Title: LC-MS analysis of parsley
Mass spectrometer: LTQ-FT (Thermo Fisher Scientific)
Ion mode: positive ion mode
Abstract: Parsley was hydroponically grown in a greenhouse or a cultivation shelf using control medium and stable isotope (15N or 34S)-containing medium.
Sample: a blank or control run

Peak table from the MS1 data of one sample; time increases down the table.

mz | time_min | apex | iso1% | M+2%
328.2746 | 86.72 | 8.9e3 | - | -
614.2825 | 86.72 | 5.2e3 | - | -
253.0859 | 86.75 | 1.2e4 | - | -
198.1852 | 86.75 | 6.7e3 | - | -
328.2746 | 86.90 | 9.2e3 | - | -
253.0858 | 86.93 | 1.3e4 | - | -
552.8627 | 86.97 | 1.7e4 | - | -
502.6012 | 86.97 | 1.1e4 | - | -
425.2814 | 86.97 | 5.2e3 | - | -
552.8434 | 87.00 | 1.4e4 | - | -
502.6148 | 87.04 | 1.1e4 | - | -
654.5388 | 87.04 | 4.2e3 | - | -
614.3153 | 87.07 | 1.7e4 | - | -
691.1030 | 87.07 | 1.5e4 | - | -
502.6268 | 87.07 | 9.0e3 | - | -
789.8285 | 87.07 | 8.6e3 | - | -
1105.7461 | 87.07 | 7.4e3 | - | -
394.9199 | 87.07 | 6.4e3 | - | -
323.2399 | 87.07 | 4.4e3 | - | -
552.8752 | 87.11 | 1.7e4 | - | -
691.0862 | 87.11 | 1.6e4 | - | -
512.2726 | 87.11 | 4.7e3 | - | -
328.2747 | 87.15 | 1.0e4 | - | -
614.2800 | 87.18 | 1.6e4 | - | -
614.2642 | 87.18 | 4.7e3 | - | -
928.6204 | 87.22 | 4.0e3 | - | -
1382.1326 | 87.25 | 8.5e3 | - | -
614.2905 | 87.29 | 1.7e4 | - | -
691.0722 | 87.29 | 1.4e4 | - | -
502.6022 | 87.29 | 1.0e4 | - | -
552.8526 | 87.29 | 1.0e4 | - | -
460.7198 | 87.29 | 4.8e3 | - | -
552.8412 | 87.29 | 4.1e3 | - | -
614.2863 | 87.33 | 1.6e4 | - | -
1105.6889 | 87.33 | 7.4e3 | - | -
460.7114 | 87.33 | 4.4e3 | - | -
502.6090 | 87.36 | 1.2e4 | - | -
253.0858 | 87.36 | 1.2e4 | - | -
425.2860 | 87.36 | 5.8e3 | - | -
691.0602 | 87.40 | 1.1e4 | - | -
706.3283 | 87.40 | 7.3e3 | - | -
733.5059 | 87.40 | 4.1e3 | - | -
736.5418 | 87.43 | 4.5e3 | - | -
552.8879 | 87.47 | 1.6e4 | - | -
502.6261 | 87.47 | 9.8e3 | - | -
425.3012 | 87.47 | 4.8e3 | - | -
640.5593 | 87.47 | 4.0e3 | - | -
614.3182 | 87.50 | 1.7e4 | - | -
502.6176 | 87.50 | 1.0e4 | - | -
343.2660 | 87.50 | 7.3e3 | - | -
552.8943 | 87.50 | 7.0e3 | - | -
394.9173 | 87.50 | 6.0e3 | - | -
884.5936 | 87.50 | 6.0e3 | - | -
666.6034 | 87.50 | 5.5e3 | - | -
368.5903 | 87.50 | 5.3e3 | - | -
502.6356 | 87.50 | 4.1e3 | - | -
253.0858 | 87.54 | 1.3e4 | - | -
324.2069 | 87.54 | 9.2e3 | - | -
394.9235 | 87.54 | 6.7e3 | - | -
921.4573 | 87.54 | 6.5e3 | - | -
789.8257 | 87.57 | 1.0e4 | - | -
345.2819 | 87.57 | 7.2e3 | - | -
425.2959 | 87.57 | 5.5e3 | - | -
607.3912 | 87.61 | 4.4e3 | - | -
253.0859 | 87.64 | 1.1e4 | - | -
325.2555 | 87.64 | 4.7e3 | - | -
394.9041 | 87.68 | 5.3e3 | - | -
614.2786 | 87.76 | 1.6e4 | - | -
840.5678 | 87.76 | 9.5e3 | 57 | -
552.8541 | 87.83 | 1.4e4 | - | -
691.0619 | 87.83 | 1.3e4 | - | -
324.2068 | 87.83 | 1.1e4 | - | -
502.5960 | 87.83 | 9.2e3 | - | -
198.1852 | 87.83 | 6.1e3 | - | -
460.7140 | 87.83 | 5.6e3 | - | -
368.5718 | 87.83 | 5.2e3 | - | -
425.2736 | 87.83 | 4.9e3 | - | -
342.2536 | 87.83 | 4.1e3 | - | -
614.2831 | 87.87 | 1.7e4 | - | -
502.6028 | 87.87 | 9.6e3 | - | -
460.7297 | 87.87 | 6.7e3 | - | -
552.8608 | 87.91 | 1.4e4 | - | -
345.2818 | 87.91 | 5.7e3 | - | -
297.2421 | 87.91 | 4.0e3 | - | -
691.0881 | 87.94 | 1.7e4 | - | -
789.8071 | 87.94 | 1.0e4 | - | -
643.5873 | 87.94 | 5.9e3 | - | -
849.0650 | 87.94 | 4.1e3 | - | -
502.6099 | 87.98 | 1.2e4 | - | -
328.2746 | 87.98 | 8.9e3 | - | -
368.5840 | 87.98 | 7.1e3 | - | -
1348.9183 | 87.98 | 6.5e3 | - | -
1382.1186 | 88.01 | 8.9e3 | - | -
502.6185 | 88.01 | 7.6e3 | - | -
607.3914 | 88.01 | 4.9e3 | - | -
521.2171 | 88.01 | 4.3e3 | - | -
368.5890 | 88.01 | 4.1e3 | - | -
253.0859 | 88.05 | 1.1e4 | - | -
1230.9055 | 88.05 | 5.4e3 | - | -
653.5353 | 88.08 | 9.7e3 | - | -
345.2817 | 88.08 | 7.3e3 | - | -
568.4432 | 88.08 | 7.1e3 | 28 | -
796.5419 | 88.12 | 1.3e4 | 38 | -
368.5788 | 88.12 | 5.3e3 | - | -
324.2069 | 88.16 | 8.8e3 | - | -
1231.9083 | 88.16 | 6.9e3 | - | -
343.2663 | 88.16 | 6.4e3 | - | -
271.1878 | 88.16 | 4.4e3 | - | -
323.2399 | 88.16 | 4.3e3 | - | -
341.2505 | 88.19 | 1.7e4 | - | -
552.8512 | 88.19 | 1.3e4 | - | -
502.5938 | 88.19 | 9.5e3 | - | -
1105.6856 | 88.19 | 7.6e3 | - | -
460.7240 | 88.19 | 5.6e3 | - | -
394.8972 | 88.19 | 5.0e3 | - | -
425.2742 | 88.19 | 4.8e3 | - | -
921.4132 | 88.23 | 7.7e3 | - | -
198.1851 | 88.30 | 5.9e3 | - | -
345.2817 | 88.30 | 5.6e3 | - | -
691.0940 | 88.33 | 1.3e4 | - | -
552.8986 | 88.33 | 5.3e3 | - | -
721.5067 | 88.33 | 4.6e3 | - | -
502.6016 | 88.37 | 1.2e4 | - | -
425.2794 | 88.37 | 6.4e3 | - | -
789.7925 | 88.40 | 1.0e4 | - | -
1382.0941 | 88.40 | 9.2e3 | - | -
328.2745 | 88.40 | 9.2e3 | - | -
394.9052 | 88.40 | 7.3e3 | - | -
342.2536 | 88.40 | 4.8e3 | - | -
691.0811 | 88.48 | 1.7e4 | - | -
752.5157 | 88.48 | 1.5e4 | 36 | -
394.9121 | 88.48 | 6.9e3 | - | -
502.6200 | 88.48 | 5.1e3 | - | -
279.2318 | 88.48 | 4.2e3 | - | -
345.2818 | 88.51 | 5.8e3 | - | -
425.2892 | 88.51 | 5.7e3 | - | -
297.2422 | 88.51 | 4.1e3 | - | -
614.2664 | 88.55 | 4.9e3 | - | -
323.2399 | 88.55 | 4.4e3 | - | -
516.8507 | 88.55 | 4.0e3 | - | -
552.8563 | 88.58 | 1.6e4 | - | -
394.9013 | 88.58 | 6.6e3 | - | -
324.2068 | 88.62 | 9.8e3 | - | -
1105.6641 | 88.62 | 7.2e3 | - | -
253.0863 | 88.69 | 1.0e4 | - | -
328.2746 | 88.69 | 9.1e3 | - | -
394.9216 | 88.73 | 8.7e3 | - | -
345.2819 | 88.73 | 8.4e3 | - | -
708.4887 | 88.76 | 1.4e4 | 41 | -
736.5427 | 88.76 | 5.0e3 | - | -
279.2316 | 88.80 | 4.9e3 | - | -
708.4896 | 88.83 | 1.6e4 | 37 | -
713.4448 | 88.83 | 5.8e3 | - | -
198.1850 | 88.83 | 5.6e3 | - | -
552.8577 | 88.87 | 1.6e4 | - | -
502.5973 | 88.87 | 9.7e3 | - | -
789.7839 | 88.87 | 8.5e3 | - | -
614.2691 | 88.87 | 8.3e3 | - | -
552.8455 | 88.87 | 7.2e3 | - | -
691.0496 | 88.87 | 6.1e3 | - | -
343.2662 | 88.90 | 6.9e3 | - | -
394.9150 | 88.90 | 6.3e3 | - | -
342.2537 | 88.90 | 4.6e3 | - | -
691.0798 | 88.94 | 1.6e4 | - | -
394.9070 | 88.94 | 7.6e3 | - | -
921.4295 | 88.94 | 6.5e3 | - | -
297.2424 | 88.94 | 5.6e3 | - | -
611.6051 | 88.94 | 5.2e3 | - | -
559.8865 | 88.94 | 4.2e3 | - | -
559.0159 | 88.94 | 4.0e3 | - | -
425.2835 | 88.97 | 6.2e3 | - | -
368.5806 | 88.97 | 5.9e3 | - | -
789.8317 | 89.01 | 9.3e3 | - | -
696.5023 | 89.01 | 5.4e3 | - | -
1098.4077 | 89.01 | 4.0e3 | - | -
502.6299 | 89.04 | 1.4e4 | - | -
324.2069 | 89.04 | 9.7e3 | - | -
1105.7585 | 89.04 | 8.6e3 | - | -
936.5691 | 89.04 | 7.7e3 | 53 | -
368.5978 | 89.04 | 7.2e3 | - | -
640.5596 | 89.04 | 5.5e3 | - | -
664.4671 | 89.15 | 9.4e3 | 58 | -
764.5213 | 89.15 | 5.8e3 | - | -
1105.7262 | 89.19 | 8.3e3 | - | -
552.8991 | 89.19 | 4.6e3 | - | -
647.4357 | 89.19 | 4.5e3 | - | -
450.2234 | 89.19 | 4.0e3 | - | -
253.0859 | 89.22 | 1.1e4 | - | -
502.6129 | 89.26 | 1.3e4 | - | -
394.9144 | 89.26 | 7.9e3 | - | -
921.4465 | 89.26 | 6.7e3 | - | -
343.2662 | 89.29 | 6.5e3 | - | -
669.4175 | 89.29 | 5.9e3 | 47 | -
282.2789 | 89.33 | 1.5e4 | 26 | -
789.8209 | 89.33 | 9.5e3 | - | -
324.2069 | 89.33 | 8.2e3 | - | -
198.1853 | 89.33 | 5.2e3 | - | -
502.6195 | 89.36 | 1.2e4 | - | -
892.5422 | 89.36 | 7.1e3 | 64 | -
325.2556 | 89.36 | 5.4e3 | - | -
